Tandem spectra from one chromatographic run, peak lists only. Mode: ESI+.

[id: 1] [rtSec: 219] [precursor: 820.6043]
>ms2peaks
89.016=52
117.053=9
133.050=100
161.085=7
169.165=14
177.084=45
213.198=8
221.116=9
257.228=14
265.145=6
301.258=15
803.579=10
804.586=6
820.604=39
END

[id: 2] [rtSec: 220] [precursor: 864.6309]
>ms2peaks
89.015=39
90.020=11
117.053=14
133.051=100
169.164=14
177.083=58
221.115=16
257.227=8
301.257=10
491.326=8
781.535=29
782.534=8
847.597=11
864.630=43
END

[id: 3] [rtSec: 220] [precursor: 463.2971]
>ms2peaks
123.045=4
124.049=2
131.040=2
133.066=4
135.080=2
151.081=2
167.964=3
215.063=3
229.060=2
251.220=2
337.147=5
460.316=5
461.319=11
463.298=100
END

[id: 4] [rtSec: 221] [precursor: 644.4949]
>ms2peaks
85.056=11
89.016=66
113.094=7
117.053=10
133.051=100
169.165=17
177.084=51
213.197=11
221.116=9
257.228=15
301.259=8
459.275=7
627.469=17
644.495=11
END

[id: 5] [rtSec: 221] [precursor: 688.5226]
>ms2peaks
85.057=8
89.016=59
117.053=8
133.051=100
169.165=16
177.083=43
213.199=8
221.112=7
257.229=10
301.256=8
341.253=10
344.303=6
671.500=10
688.522=13
END

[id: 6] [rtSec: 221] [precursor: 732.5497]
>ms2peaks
71.038=12
89.017=22
133.050=47
177.083=25
184.046=100
201.065=21
257.231=10
301.256=7
341.253=33
369.250=8
649.462=12
730.505=8
730.584=18
732.549=18
END

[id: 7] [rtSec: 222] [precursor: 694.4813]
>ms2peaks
101.019=8
123.003=10
147.044=7
184.046=12
311.278=12
321.222=11
341.254=48
342.258=9
397.177=8
609.335=7
691.403=8
691.466=21
692.465=10
694.478=100
END

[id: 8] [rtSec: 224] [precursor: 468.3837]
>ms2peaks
85.056=9
89.016=100
90.021=10
109.061=7
111.078=7
123.043=6
133.051=82
134.054=7
135.082=8
173.041=26
177.083=28
219.080=7
257.229=7
283.158=15
END

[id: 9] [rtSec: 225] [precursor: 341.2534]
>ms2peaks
95.044=8
105.029=4
107.043=4
109.062=7
119.047=7
123.005=3
123.081=13
129.033=3
163.120=4
175.083=4
177.136=3
209.051=5
213.051=4
341.254=100
END

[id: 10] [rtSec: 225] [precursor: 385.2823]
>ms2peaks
81.024=6
95.045=5
97.021=7
107.045=5
121.027=4
121.062=4
133.063=4
135.081=3
136.041=6
173.104=4
255.099=4
299.042=4
383.270=5
385.283=100
END

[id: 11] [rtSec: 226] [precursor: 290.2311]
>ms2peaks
79.009=38
85.056=4
93.027=4
104.993=88
105.996=7
119.011=5
119.047=4
122.023=100
123.025=10
136.041=16
137.042=4
142.086=3
187.026=3
290.231=13
END

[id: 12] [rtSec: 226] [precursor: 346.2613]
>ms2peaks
81.023=6
85.020=6
90.048=100
91.011=17
91.050=6
95.044=9
105.030=10
109.024=5
117.030=11
121.063=8
131.050=8
145.068=5
179.963=11
215.119=8
END

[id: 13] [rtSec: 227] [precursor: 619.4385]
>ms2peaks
331.940=3
351.948=2
393.961=6
413.967=4
415.963=5
455.979=6
475.985=6
477.984=11
481.202=2
540.003=31
541.007=3
558.013=9
617.368=2
619.439=100
END

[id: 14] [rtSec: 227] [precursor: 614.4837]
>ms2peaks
89.016=48
133.051=100
134.054=8
175.067=5
177.083=41
178.087=6
201.065=5
221.113=7
415.244=28
481.197=20
482.208=5
611.344=25
612.348=7
614.487=7
END

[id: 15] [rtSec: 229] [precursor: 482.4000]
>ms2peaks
89.016=72
90.018=6
124.049=5
133.051=100
145.067=15
151.063=6
173.039=8
177.085=29
195.096=11
239.125=7
283.157=39
284.165=12
337.142=5
399.302=6
END

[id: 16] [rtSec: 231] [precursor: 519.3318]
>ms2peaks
101.020=8
109.024=7
121.064=40
149.064=100
150.066=15
177.062=41
178.069=7
181.095=22
209.094=43
241.125=10
459.307=9
487.306=15
517.372=25
519.328=7
END

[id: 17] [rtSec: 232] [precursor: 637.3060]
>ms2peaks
147.084=8
239.026=5
337.011=34
338.014=3
393.077=39
394.081=7
469.112=9
525.177=41
526.180=12
581.242=100
582.245=33
583.248=6
637.307=25
END

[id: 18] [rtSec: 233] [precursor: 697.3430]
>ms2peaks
337.011=10
393.076=15
394.079=3
469.113=4
525.176=22
526.180=7
581.242=93
582.245=31
583.247=6
637.306=53
638.310=19
639.310=4
659.289=100
660.292=27
END

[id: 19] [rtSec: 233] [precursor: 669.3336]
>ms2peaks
89.017=13
133.050=22
177.085=15
180.997=38
245.072=14
283.092=23
313.105=35
369.172=100
370.179=16
459.275=12
557.206=34
613.269=59
614.274=24
669.335=37
END

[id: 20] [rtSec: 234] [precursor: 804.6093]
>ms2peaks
85.057=10
89.016=67
97.059=9
117.053=17
133.050=100
177.083=61
184.045=17
197.201=10
221.116=15
285.262=17
329.293=14
451.296=18
787.589=13
804.611=26
END

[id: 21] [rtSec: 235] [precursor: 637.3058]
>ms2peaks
113.020=18
337.010=37
393.077=39
473.175=12
498.235=19
525.177=37
526.180=14
581.243=100
582.246=27
621.307=21
633.459=11
634.462=69
635.463=30
637.307=23
END

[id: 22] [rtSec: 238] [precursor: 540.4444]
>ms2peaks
223.041=62
224.041=23
225.022=57
226.022=22
284.993=92
285.991=46
286.990=37
299.046=92
300.046=31
301.043=31
303.005=31
355.058=100
356.059=66
357.056=56
END

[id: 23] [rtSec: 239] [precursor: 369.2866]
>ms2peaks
72.999=6
91.014=6
149.012=2
167.027=5
266.980=8
268.960=11
281.032=2
283.012=6
284.993=34
285.993=7
299.046=15
303.006=7
355.059=2
369.286=100
END

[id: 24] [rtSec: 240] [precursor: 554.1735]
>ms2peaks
223.041=81
224.042=20
225.021=67
226.022=12
284.994=50
285.993=15
299.047=100
300.047=31
301.043=17
303.003=11
355.057=74
356.058=25
357.056=18
551.630=25
END

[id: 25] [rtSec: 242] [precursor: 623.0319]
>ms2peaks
289.926=5
331.941=7
351.948=5
393.961=15
413.968=12
415.963=11
455.980=14
457.976=5
475.987=19
477.983=31
540.003=85
541.005=9
558.014=30
623.032=100
END

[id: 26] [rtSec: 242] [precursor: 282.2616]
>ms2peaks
69.019=59
71.997=51
83.039=67
93.027=44
97.060=56
109.060=48
114.051=50
123.044=59
145.068=46
241.009=68
254.021=45
257.045=69
269.040=46
282.263=100
END

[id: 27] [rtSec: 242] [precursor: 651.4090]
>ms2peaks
97.023=7
123.007=6
137.021=7
137.062=5
184.046=6
237.088=4
255.099=4
310.295=6
339.256=7
648.483=6
649.351=5
649.397=15
649.508=8
651.409=100
END

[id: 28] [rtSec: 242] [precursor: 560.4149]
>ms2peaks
115.038=100
123.003=26
123.043=25
137.021=21
181.054=22
197.052=35
209.052=41
295.068=22
310.298=27
425.206=88
501.386=21
557.423=29
558.382=30
560.418=74
END

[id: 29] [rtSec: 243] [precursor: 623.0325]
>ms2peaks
228.210=11
310.296=36
311.299=15
331.941=13
393.962=18
413.968=10
415.965=12
455.980=16
475.987=23
477.984=33
540.004=88
541.007=9
558.015=31
623.032=100
END

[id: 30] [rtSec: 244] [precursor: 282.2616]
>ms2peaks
83.040=95
85.057=43
93.027=70
95.044=87
97.060=85
102.050=43
109.061=52
111.076=58
114.052=48
121.063=65
123.045=41
135.083=61
145.067=42
149.100=100
END

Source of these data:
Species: Pseudo-nitzschia multistriata
Instrument: impact HD
Preparation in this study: Cells dried and extracted with methanol; supernatants extracted by C18 solid phase extraction and eluted with methanol. UPLC Kinetex C18 column, Bruker Maxis Impact Q-TOF, ESI positive mode.
Run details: material: culture supernatant (exometabolome); extract: methanol; C18 solid phase extraction
Dataset: Pseudo-nitzschia multistriata
